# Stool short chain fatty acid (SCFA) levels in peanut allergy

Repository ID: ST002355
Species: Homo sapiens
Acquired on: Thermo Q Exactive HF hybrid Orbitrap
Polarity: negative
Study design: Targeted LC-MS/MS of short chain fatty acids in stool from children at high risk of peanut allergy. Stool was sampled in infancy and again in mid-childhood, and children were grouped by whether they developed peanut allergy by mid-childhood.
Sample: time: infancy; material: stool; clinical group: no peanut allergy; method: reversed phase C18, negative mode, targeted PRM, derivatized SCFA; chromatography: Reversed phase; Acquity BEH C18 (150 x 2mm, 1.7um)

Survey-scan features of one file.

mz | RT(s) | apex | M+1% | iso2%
181.016 | 635 | 6.8e3 | - | -
282.937 | 635 | 6.0e3 | - | -
172.830 | 635 | 4.9e3 | - | -
196.894 | 635 | 4.9e3 | - | -
371.107 | 635 | 1.9e4 | - | -
174.996 | 635 | 1.2e4 | - | -
297.244 | 635 | 1.2e4 | - | -
398.126 | 635 | 8.4e3 | - | -
439.094 | 635 | 6.6e3 | - | -
476.081 | 635 | 6.0e3 | - | -
477.154 | 635 | 5.1e3 | - | -
443.106 | 635 | 1.2e4 | - | -
413.074 | 635 | 1.1e4 | - | -
373.104 | 635 | 7.3e3 | - | -
248.080 | 635 | 4.9e3 | - | -
215.165 | 636 | 8.6e3 | - | -
369.174 | 636 | 8.0e3 | - | -
248.900 | 636 | 7.0e3 | - | -
410.170 | 636 | 6.0e3 | - | -
239.129 | 636 | 5.8e3 | - | -
453.066 | 636 | 5.0e3 | - | -
161.913 | 636 | 5.8e3 | - | -
183.027 | 636 | 5.3e3 | - | -
194.905 | 636 | 5.0e3 | - | -
204.956 | 636 | 6.9e3 | - | -
358.861 | 636 | 5.7e3 | - | -
225.149 | 637 | 4.8e3 | - | -
166.014 | 637 | 5.7e3 | - | -
366.875 | 637 | 5.4e3 | - | -
432.866 | 637 | 5.4e3 | - | -
174.998 | 637 | 7.5e3 | - | -
199.097 | 637 | 5.8e3 | - | -
277.907 | 637 | 5.7e3 | - | -
248.909 | 637 | 5.2e3 | - | -
336.856 | 637 | 4.9e3 | - | -
190.888 | 637 | 4.8e3 | - | -
174.914 | 638 | 1.1e4 | - | -
235.862 | 638 | 8.7e3 | - | -
180.929 | 638 | 6.5e3 | - | -
297.063 | 638 | 8.9e3 | - | -
313.116 | 638 | 8.4e3 | - | -
270.089 | 638 | 1.3e4 | - | -
325.080 | 638 | 9.7e3 | - | -
275.906 | 638 | 6.3e3 | - | -
305.119 | 638 | 1.7e4 | - | -
419.076 | 638 | 8.6e3 | - | -
392.870 | 638 | 5.4e3 | - | -
327.218 | 638 | 5.2e3 | - | -
179.902 | 638 | 4.8e3 | - | -
285.097 | 639 | 2.1e4 | - | -
471.243 | 639 | 1.3e4 | - | -
290.198 | 639 | 1.0e4 | - | -
171.831 | 639 | 9.2e3 | - | -
292.987 | 639 | 5.6e3 | - | -
286.097 | 639 | 5.4e3 | - | -
339.127 | 639 | 6.6e3 | - | -
190.014 | 639 | 5.2e3 | - | -
266.910 | 639 | 5.1e3 | - | -
287.906 | 639 | 5.1e3 | - | -
397.223 | 640 | 1.7e4 | - | -
297.244 | 640 | 8.4e3 | - | -
297.047 | 640 | 7.3e3 | - | -
351.218 | 640 | 6.6e3 | - | -
252.883 | 640 | 5.7e3 | - | -
296.187 | 640 | 5.1e3 | - | -
342.174 | 640 | 9.4e3 | - | -
341.060 | 640 | 5.8e3 | - | -
329.233 | 640 | 1.1e4 | - | -
315.058 | 640 | 7.4e3 | - | -
341.161 | 640 | 5.9e3 | - | -
339.182 | 641 | 1.5e4 | - | -
325.079 | 641 | 1.1e4 | - | -
174.914 | 641 | 1.1e4 | - | -
235.861 | 641 | 7.6e3 | - | -
297.062 | 641 | 7.0e3 | - | -
321.904 | 641 | 6.8e3 | - | -
243.124 | 641 | 6.3e3 | - | -
382.862 | 641 | 5.8e3 | - | -
477.155 | 641 | 5.3e3 | - | -
171.831 | 641 | 1.0e4 | - | -
283.155 | 641 | 8.7e3 | - | -
323.901 | 641 | 5.8e3 | - | -
347.100 | 641 | 8.2e3 | - | -
356.924 | 641 | 5.3e3 | - | -
473.115 | 641 | 4.9e3 | - | -
449.120 | 642 | 2.0e4 | - | -
325.116 | 642 | 5.7e3 | - | -
443.103 | 642 | 7.9e3 | - | -
156.894 | 642 | 5.9e3 | - | -
265.181 | 642 | 1.8e4 | - | -
377.159 | 642 | 1.6e4 | - | -
409.133 | 642 | 8.6e3 | - | -
213.149 | 642 | 7.9e3 | - | -
444.891 | 642 | 5.4e3 | - | -
430.929 | 642 | 5.4e3 | - | -
207.051 | 642 | 5.1e3 | - | -
392.870 | 642 | 4.8e3 | - | -
337.889 | 642 | 4.7e3 | - | -
325.289 | 642 | 1.4e4 | - | -
314.168 | 642 | 5.3e3 | - | -
